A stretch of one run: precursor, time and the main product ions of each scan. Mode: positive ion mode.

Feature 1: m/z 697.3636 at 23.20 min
Ion m/z,Int.
147.116,3
239.047,2
337.022,14
393.084,26
413.043,4
449.148,2
469.115,5
505.546,2
511.140,2
525.178,46
554.212,2
581.241,100
637.302,8
650.746,2
659.285,11

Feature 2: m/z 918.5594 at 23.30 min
Ion m/z,Int.
263.207,1
280.226,7
281.237,6
282.240,2
581.293,2
582.310,4
583.409,3
637.413,31
638.425,96
639.375,100

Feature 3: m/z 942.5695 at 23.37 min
Ion m/z,Int.
289.251,2
337.022,2
393.085,6
469.120,1
525.178,22
581.240,100
637.302,30

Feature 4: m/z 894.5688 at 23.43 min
Ion m/z,Int.
256.275,2
582.284,2
583.302,2
637.392,24
638.393,86
639.374,100
640.244,2
659.368,2
709.715,2

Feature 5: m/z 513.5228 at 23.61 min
Ion m/z,Int.
128.953,8
152.876,4
230.222,4
251.127,4
256.262,65
257.266,100
258.269,52
267.807,4
367.368,4
457.758,4
465.390,4

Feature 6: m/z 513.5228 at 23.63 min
Ion m/z,Int.
256.262,56
257.259,100
258.264,55
495.416,2
496.538,1

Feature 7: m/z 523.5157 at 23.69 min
Ion m/z,Int.
104.106,40
184.073,100
258.108,2
341.303,2
447.287,1
506.359,20

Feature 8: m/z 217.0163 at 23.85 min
Ion m/z,Int.
59.086,2
83.072,8
85.050,3
89.117,2
95.125,2
111.016,3
115.030,6
119.131,10
123.107,3
129.042,15
131.084,6
132.177,3
133.108,10
135.100,6
147.080,11
155.019,53
157.122,100
158.172,8
161.134,13
171.120,4
173.003,69
174.142,4
175.067,20
183.111,2
188.160,3
189.074,5
199.073,93
200.111,8

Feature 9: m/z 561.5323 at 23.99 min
Ion m/z,Int.
256.242,15
289.279,21
294.272,18
304.988,7
306.215,87
306.911,13
352.383,18
362.335,7
403.289,12
443.329,16
460.323,8
461.337,25
473.477,10
475.362,14
476.281,11
477.195,12
485.192,8
487.317,18
500.472,9
501.469,37
502.533,16
503.474,26
517.363,10
518.352,9
525.391,21
543.403,100
544.500,86
545.480,17

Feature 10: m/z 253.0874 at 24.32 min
Ion m/z,Int.
81.053,2
83.065,4
99.034,3
111.128,4
123.111,4
125.107,5
135.174,2
138.066,6
140.117,2
151.044,5
153.150,3
155.136,3
165.211,3
169.138,8
175.144,5
178.177,7
191.168,2
193.010,34
194.115,3
195.019,53
196.182,14
197.222,6
207.235,5
210.978,51
217.184,17
225.164,2
235.144,100
236.204,23

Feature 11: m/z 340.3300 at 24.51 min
Ion m/z,Int.
97.064,11
177.171,8
186.067,16
210.094,10
214.121,9
225.126,10
228.150,19
237.153,14
239.174,9
242.144,13
253.142,8
256.307,9
266.258,22
267.266,66
280.315,37
281.216,11
285.206,9
291.324,26
294.296,17
295.257,8
296.168,9
298.335,57
304.273,9
309.368,11
316.705,10
322.321,100
323.172,34
325.088,13

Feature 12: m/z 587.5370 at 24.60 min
Ion m/z,Int.
271.246,6
282.300,25
289.259,13
305.245,8
306.224,100
313.218,7
325.130,9
370.292,29
412.355,7
446.296,43
447.157,30
468.439,8
489.317,8
499.391,23
500.387,7
513.335,11
527.421,21
528.382,9
529.365,9
531.050,15
541.333,6
543.454,7
544.114,7
551.235,11
552.284,7
557.239,8
569.410,74
570.504,39

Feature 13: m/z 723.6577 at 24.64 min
Ion m/z,Int.
90.086,4
115.843,3
149.032,4
149.084,4
229.137,4
301.251,100
301.753,44
344.191,5
362.203,6
441.886,11
442.389,8
459.808,4
475.908,3
582.885,3
613.729,4
625.516,6
678.390,4
694.337,6

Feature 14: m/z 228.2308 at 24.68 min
Ion m/z,Int.
96.058,1
97.057,2
98.091,2
100.077,3
102.045,7
123.099,3
127.074,2
128.166,11
129.092,4
137.149,2
150.141,2
151.195,3
155.109,2
167.120,1
168.044,6
169.124,2
170.141,2
172.180,3
175.164,3
186.103,6
187.121,2
191.223,3
192.167,20
193.149,39
193.886,2
209.144,2
210.150,63
211.164,100

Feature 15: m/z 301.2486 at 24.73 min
Ion m/z,Int.
161.118,16
170.123,3
181.129,1
301.251,100

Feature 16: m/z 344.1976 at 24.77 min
Ion m/z,Int.
106.133,29
189.065,13
196.224,9
217.057,32
218.045,30
241.305,9
245.218,35
248.201,5
255.187,11
259.155,13
260.235,14
261.119,6
263.268,54
274.164,6
278.283,5
280.239,100
283.337,10
284.173,10
285.354,6
286.262,18
288.202,7
301.214,20
326.319,80
327.233,52
334.300,7
336.221,6
340.254,7
342.195,13

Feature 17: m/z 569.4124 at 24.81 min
Ion m/z,Int.
282.281,3
285.309,7
286.244,6
287.314,6
288.263,100
323.269,4
350.329,6
378.179,3
411.166,4
423.302,6
428.457,32
429.309,4
437.313,4
439.308,4
441.444,5
452.849,4
455.696,5
481.347,4
483.283,4
485.413,4
495.396,7
497.416,6
509.177,27
510.506,4
511.303,5
533.472,9
551.365,36
552.357,20

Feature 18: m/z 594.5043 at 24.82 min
Ion m/z,Int.
95.085,3
109.101,3
114.091,2
123.116,2
128.107,2
135.116,3
142.123,2
149.132,2
156.138,2
165.163,2
184.169,2
198.185,3
234.082,5
245.226,9
247.241,4
248.098,6
250.165,2
257.172,6
263.236,23
264.180,8
265.252,6
280.263,16
282.278,29
299.219,2
313.235,100
344.191,42
346.207,92
362.201,7

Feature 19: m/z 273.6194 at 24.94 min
Ion m/z,Int.
105.107,7
111.071,17
124.061,4
132.994,7
136.976,8
156.173,6
157.158,5
175.124,48
181.095,12
189.156,31
196.952,46
199.024,15
200.173,6
201.094,13
202.023,10
203.937,23
207.175,10
211.084,5
213.024,25
218.209,12
228.122,8
231.108,56
232.173,11
237.112,16
245.173,7
255.190,87
256.134,100
257.167,70

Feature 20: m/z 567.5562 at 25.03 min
Ion m/z,Int.
193.146,3
249.147,4
251.181,4
267.275,6
282.320,25
283.268,73
284.246,100
285.302,65
286.278,34
305.236,6
323.314,4
351.345,3
361.230,6
375.407,4
395.275,3
423.379,7
426.706,10
457.225,5
477.064,4
479.485,6
493.443,7
495.479,21
507.403,23
509.416,15
531.172,3
537.447,5
549.422,60
550.534,9

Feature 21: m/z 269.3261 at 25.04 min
Ion m/z,Int.
95.110,4
97.106,3
100.037,2
109.127,4
123.097,12
135.145,4
136.068,3
137.064,6
139.068,4
149.079,4
150.148,3
152.146,5
163.112,3
165.152,4
181.218,3
191.213,2
199.254,6
205.139,3
209.177,7
210.176,2
213.224,8
227.206,5
233.234,24
234.231,58
241.158,3
250.245,4
251.227,100
252.262,98

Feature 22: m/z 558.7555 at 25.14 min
Ion m/z,Int.
278.216,6
282.335,12
299.233,17
313.204,13
355.404,7
364.238,11
365.386,7
383.294,7
387.229,6
411.442,24
412.394,9
417.263,11
427.412,8
429.300,7
453.328,11
485.367,19
497.514,11
498.376,10
499.437,31
500.455,11
505.768,6
513.620,8
515.424,18
523.536,7
540.475,25
541.471,100
542.604,20
549.804,9

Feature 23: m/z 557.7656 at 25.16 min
Ion m/z,Int.
276.343,9
299.250,13
311.319,12
313.118,25
367.335,10
369.437,9
383.386,12
411.296,35
416.788,14
418.398,18
425.438,19
427.389,10
483.491,26
484.457,12
497.543,57
498.494,22
499.404,13
501.282,16
502.198,9
512.959,10
515.391,24
522.587,21
523.540,17
525.625,9
539.463,86
540.455,100
541.555,35
549.513,11

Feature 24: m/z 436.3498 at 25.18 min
Ion m/z,Int.
124.876,47
154.122,9
171.205,10
172.132,9
183.983,65
228.987,9
230.048,12
295.791,8
304.360,7
305.250,8
314.296,7
319.389,8
322.211,6
323.070,6
324.982,7
338.211,10
349.331,13
351.124,12
376.409,14
377.362,21
378.402,8
379.299,20
380.170,26
394.199,7
401.361,10
408.480,6
418.426,100
419.366,87

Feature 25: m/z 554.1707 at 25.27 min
Ion m/z,Int.
270.286,3
271.262,9
272.248,9
273.259,3
282.216,8
283.304,14
284.300,18
285.359,4
327.296,2
335.307,1
343.333,2
369.435,3
371.183,2
414.189,1
449.543,2
469.099,3
493.383,3
494.437,3
498.429,1
519.411,2
535.601,3
536.419,18
537.579,100

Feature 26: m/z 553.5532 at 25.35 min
Ion m/z,Int.
247.291,1
248.247,3
249.308,2
265.311,2
266.249,3
267.304,2
270.285,33
271.269,59
272.285,26
282.270,50
283.266,100
284.267,56
468.049,1
493.432,2
535.487,4
536.510,1

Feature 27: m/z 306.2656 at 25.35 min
Ion m/z,Int.
108.136,3
133.933,4
194.999,3
212.907,3
275.012,4
288.230,5
297.199,4
302.815,3
306.264,100

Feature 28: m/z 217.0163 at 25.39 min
Ion m/z,Int.
57.056,1
91.055,1
111.069,10
114.117,5
115.028,2
122.900,2
128.844,9
131.042,3
133.061,8
138.175,6
147.095,2
155.038,68
157.044,69
157.946,3
161.203,6
173.024,100
174.158,5
175.044,18
176.022,5
180.978,1
182.954,2
185.023,2
189.128,10
198.185,3
199.031,48
200.124,5

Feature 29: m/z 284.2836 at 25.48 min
Ion m/z,Int.
97.065,2
111.065,2
114.042,2
128.034,2
136.070,2
137.079,2
138.066,2
142.059,2
149.097,2
150.097,3
152.116,2
156.106,2
157.113,2
164.134,3
166.159,2
171.141,2
178.162,2
185.161,2
192.189,2
199.171,3
213.212,3
224.237,2
227.221,3
247.298,3
248.245,61
249.242,9
266.260,100
267.223,16

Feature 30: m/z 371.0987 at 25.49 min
Ion m/z,Int.
91.057,1
106.086,2
116.967,8
149.044,7
192.897,1
195.036,42
223.063,1
266.998,94
268.950,3
268.977,4
281.050,14
285.009,100
299.061,7
310.309,3
310.997,3
329.005,2
335.201,4
339.038,5
353.211,1
355.069,99

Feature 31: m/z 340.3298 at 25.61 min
Ion m/z,Int.
88.002,3
154.049,3
171.939,9
186.023,9
200.066,8
227.981,8
237.166,3
242.136,9
253.244,4
265.313,6
266.310,7
267.154,3
268.203,7
269.330,12
270.146,7
278.209,3
279.223,3
280.245,6
281.202,5
284.312,5
295.337,5
298.227,8
304.300,7
305.228,3
312.363,13
322.313,100
323.283,24
325.031,5

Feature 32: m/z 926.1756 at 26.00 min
Ion m/z,Int.
340.088,16
524.227,2
533.349,1
551.059,2
552.198,100
570.268,22
570.927,1
643.566,1
825.720,1
841.424,3
842.033,1
844.133,1
854.932,2
865.946,2
866.748,1
868.502,2
890.291,1
897.994,1
907.470,3
908.978,11
918.013,2

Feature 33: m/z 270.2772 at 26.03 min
Ion m/z,Int.
74.086,12
88.056,34
96.097,8
97.102,11
99.026,7
100.102,10
102.088,62
111.140,8
115.998,31
124.111,6
130.110,16
135.078,9
137.141,7
144.102,17
147.030,6
163.117,13
172.199,20
186.199,11
200.196,7
207.105,18
210.157,15
213.180,6
214.205,46
219.231,7
223.202,13
228.169,37
235.215,27
252.202,100

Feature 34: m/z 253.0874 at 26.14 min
Ion m/z,Int.
59.082,33
109.041,4
111.069,5
123.098,9
135.065,6
138.045,6
139.076,7
151.178,6
153.076,5
161.185,3
165.216,5
169.094,12
174.953,5
176.985,9
178.107,4
179.117,13
183.122,4
189.176,4
193.002,54
193.978,4
195.003,64
196.196,20
207.155,8
210.081,5
210.968,56
217.132,27
235.133,100
236.211,42

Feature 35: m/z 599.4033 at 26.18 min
Ion m/z,Int.
128.953,7
219.174,100
220.177,97
221.180,38
221.832,4
323.892,3
402.820,3
522.314,4

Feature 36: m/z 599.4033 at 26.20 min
Ion m/z,Int.
203.136,4
204.242,2
219.153,81
220.165,100
221.130,45
295.200,2
313.198,3
405.408,2
469.381,1
470.455,2
494.265,2
512.393,4
514.621,4
517.313,2
525.093,3
526.322,6
538.301,2
539.466,5
540.676,3
555.439,2
561.698,2
563.697,2
568.694,2
580.063,2
580.925,2
581.644,18
582.475,28
591.076,3

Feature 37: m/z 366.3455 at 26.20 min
Ion m/z,Int.
97.101,46
109.101,67
123.116,57
127.063,29
128.953,43
324.360,100

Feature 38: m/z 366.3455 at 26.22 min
Ion m/z,Int.
123.079,16
137.058,5
140.140,5
151.180,5
198.158,7
212.092,11
234.248,5
240.268,8
254.247,11
254.998,6
265.232,6
268.257,19
282.275,15
296.228,9
305.160,9
306.185,23
307.114,8
308.240,20
309.107,7
311.235,6
320.890,6
322.298,8
324.399,18
330.316,9
331.364,10
338.387,12
348.312,100
349.338,60

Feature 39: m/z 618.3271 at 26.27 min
Ion m/z,Int.
177.154,11
327.223,22
335.171,14
336.111,21
337.038,19
462.298,14
505.471,16
506.458,39
511.209,13
520.921,11
533.240,100
534.224,13
537.252,15
556.374,13
558.273,20
560.344,33
561.070,12
562.365,20
564.343,14
573.579,11
574.550,24
575.296,15
576.942,14
582.359,14
583.534,33
599.646,23
600.474,97
601.496,53

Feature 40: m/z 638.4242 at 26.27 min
Ion m/z,Int.
128.953,14
184.073,100
185.076,13
278.247,5
383.741,5
516.139,5
526.187,11
527.185,25
530.836,5
535.994,5
582.243,17
583.246,81
629.439,6

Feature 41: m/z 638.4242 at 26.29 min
Ion m/z,Int.
183.925,15
185.063,3
296.208,3
311.388,2
335.297,3
448.385,3
474.955,2
479.421,2
526.315,3
527.399,3
551.619,3
554.106,5
555.288,4
558.367,4
565.653,5
578.289,3
579.443,8
580.553,3
581.642,5
582.409,23
583.316,100
584.384,4
594.487,3
595.234,3
596.186,4
604.174,3
621.595,22
622.593,5

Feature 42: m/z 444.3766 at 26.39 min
Ion m/z,Int.
176.916,66
220.167,6
225.143,5
235.070,4
282.296,4
311.345,100
313.282,6
323.220,6
325.294,7
326.260,11
341.044,7
347.302,7
359.302,13
360.114,5
363.194,7
365.393,15
370.017,8
381.386,7
384.381,18
386.453,8
388.265,7
389.430,5
409.369,7
416.329,8
425.728,7
426.377,64
427.357,91
429.165,12

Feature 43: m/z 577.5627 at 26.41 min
Ion m/z,Int.
239.072,6
247.228,4
265.313,11
270.204,12
273.292,4
279.284,6
282.195,100
291.266,8
296.250,94
306.149,3
308.247,80
309.188,3
488.232,3
489.301,6
491.945,8
493.198,4
494.419,3
503.364,4
516.651,3
517.432,10
518.476,4
519.261,7
532.490,6
558.659,3
559.551,38
560.434,30
561.397,5
568.970,16

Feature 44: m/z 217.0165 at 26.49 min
Ion m/z,Int.
107.024,3
109.123,1
111.090,9
114.971,5
121.156,6
125.106,3
129.146,5
129.978,1
133.033,6
135.172,7
147.080,5
155.030,65
157.152,100
158.058,7
163.140,1
173.027,59
175.121,29
176.099,16
189.182,8
199.117,100
200.089,6
200.998,2

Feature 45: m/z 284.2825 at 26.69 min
Ion m/z,Int.
95.112,2
97.064,2
98.081,2
111.118,2
128.004,2
136.066,3
137.157,2
138.096,2
139.101,2
143.101,3
150.040,3
151.104,2
164.151,3
165.117,2
166.169,2
167.183,2
171.169,2
185.181,2
199.120,3
200.200,2
213.202,3
224.214,2
228.146,3
247.230,5
248.230,30
249.235,53
266.249,49
267.235,100

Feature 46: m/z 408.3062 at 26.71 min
Ion m/z,Int.
220.154,19
221.131,88
222.191,19
248.240,11
249.162,33
250.159,100
266.155,70
267.206,5
279.219,3
280.286,4
294.293,7
295.218,3
327.397,5
347.420,4
348.284,21
349.364,10
350.346,3
362.346,67
363.277,14
366.404,4
372.454,3
373.273,5
376.455,3
389.713,5
390.388,43
391.370,50
400.215,4
406.360,22

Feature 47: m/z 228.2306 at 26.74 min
Ion m/z,Int.
88.115,3
95.105,4
97.054,4
102.075,2
109.113,3
111.120,1
113.123,2
128.080,4
129.118,3
130.128,1
133.100,1
135.112,2
151.067,2
155.137,2
168.042,1
169.095,2
170.164,2
175.084,39
182.087,1
186.138,2
192.162,1
193.105,95
210.155,21
211.134,100
211.907,2

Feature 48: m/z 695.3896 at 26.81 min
Ion m/z,Int.
119.065,6
130.831,5
165.030,15
175.924,6
185.136,6
214.265,6
228.104,4
228.111,4
241.062,9
297.123,10
353.186,95
365.746,6
414.841,6
453.974,6
464.947,6
525.215,28
581.277,100
637.339,90

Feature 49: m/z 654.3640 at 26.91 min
Ion m/z,Int.
264.831,2
299.359,1
373.278,1
391.002,2
432.730,1
450.480,4
469.502,2
513.618,2
553.672,2
569.367,5
570.301,2
593.314,11
594.354,6
595.515,4
596.260,4
598.046,1
599.303,2
608.742,3
610.455,3
611.472,4
618.686,2
619.511,3
627.627,2
632.892,4
634.195,1
636.754,25
637.435,100
638.088,6

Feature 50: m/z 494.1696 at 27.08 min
Ion m/z,Int.
195.087,2
294.160,3
329.294,3
340.385,9
345.340,3
348.652,3
351.256,3
363.411,3
389.333,2
408.340,3
409.039,6
416.440,2
419.868,4
421.960,4
433.474,5
434.491,9
436.506,4
439.293,3
447.431,2
448.680,3
451.188,9
452.343,3
459.446,3
462.456,2
469.226,3
475.413,68
476.411,100
477.478,20

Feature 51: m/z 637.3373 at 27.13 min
Ion m/z,Int.
165.031,13
229.098,2
239.083,2
241.062,7
297.124,12
337.022,1
353.187,95
393.086,2
469.155,2
525.219,24
581.281,94
637.340,100

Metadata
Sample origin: Homo sapiens
Instrument: LTQ Orbitrap Velos
Preparation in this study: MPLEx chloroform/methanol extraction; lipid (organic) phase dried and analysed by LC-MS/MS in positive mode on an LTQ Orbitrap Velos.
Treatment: MERS-CoV delta4b mutant infection
Method: lipidomics, positive mode
Time: 7 hours
Material: Calu-3 2B4 cells
Dataset: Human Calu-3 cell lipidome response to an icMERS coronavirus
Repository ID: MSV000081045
